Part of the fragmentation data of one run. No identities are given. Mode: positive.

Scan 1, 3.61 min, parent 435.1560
m/z intensidade
110.0889 44
120.0605 39
192.1582 33
235.1076 36
252.1953 100
259.1196 42
261.1246 97
283.0496 43
285.1328 37
400.2968 43

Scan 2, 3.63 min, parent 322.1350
m/z intensidade
129.0718 17
152.0675 14
167.0868 100
173.0582 13
193.0728 16
201.1019 13
211.0716 32
211.0822 57
229.0861 45
229.1002 17

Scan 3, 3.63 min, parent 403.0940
m/z intensidade
89.0639 13
113.0592 16
157.0983 10
173.1024 19
201.9870 17
217.1136 10
229.0741 15
287.1113 100
322.0490 11
386.1721 10

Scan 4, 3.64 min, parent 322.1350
m/z intensidade
167.0865 100
201.0902 12
211.0744 12
211.0827 16
223.1619 11
229.0820 17
229.0894 36
240.0867 14
241.1454 15
281.1016 17

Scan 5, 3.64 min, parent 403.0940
m/z intensidade
103.0400 21
174.1501 15
207.1103 12
229.0612 24
229.0705 26
287.1086 100
287.1220 21
344.1354 15
347.2037 13
385.1045 13

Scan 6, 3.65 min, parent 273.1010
m/z intensidade
99.0640 80
105.0705 45
130.0233 57
134.0988 58
168.1361 46
188.0724 42
192.0576 49
242.1794 100
255.1310 53
262.1021 41

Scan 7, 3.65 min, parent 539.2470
m/z intensidade
144.1002 54
261.1104 54
307.0062 49
363.2330 67
374.1325 72
391.1688 95
398.0593 54
412.0761 75
508.7749 69
521.3585 100

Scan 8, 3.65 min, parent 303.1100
m/z intensidade
117.0805 30
127.0961 41
150.0920 35
173.1225 66
202.1174 34
204.1037 65
221.0572 56
231.1277 100
287.0236 30
298.0031 52

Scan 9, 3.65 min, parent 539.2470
m/z intensidade
127.0796 49
286.1264 76
299.0337 51
306.1159 79
309.2007 66
405.0016 56
417.2269 49
432.0394 45
453.1433 46
479.2766 100

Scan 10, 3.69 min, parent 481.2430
m/z intensidade
227.1724 22
309.2535 100
310.2603 20
336.2306 5
365.1386 6
384.0846 6
410.1386 8
420.2182 12
437.1511 5
438.2219 5

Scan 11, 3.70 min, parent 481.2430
m/z intensidade
218.0660 6
227.1747 12
309.2559 100
310.2555 28
334.1367 9
334.9920 6
340.2438 13
371.2033 11
463.2402 8
464.2754 12

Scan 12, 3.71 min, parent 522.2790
m/z intensidade
104.1063 83
208.1601 58
240.1407 48
280.1230 82
303.0292 63
340.2652 41
414.9313 93
420.3944 60
464.2427 100
474.3434 57

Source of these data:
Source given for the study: cover crops
Preparation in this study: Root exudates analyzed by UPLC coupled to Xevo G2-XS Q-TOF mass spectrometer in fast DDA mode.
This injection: material: root exudate
Title: CoverCrop RootExudates LCMS/MS DDA
MassIVE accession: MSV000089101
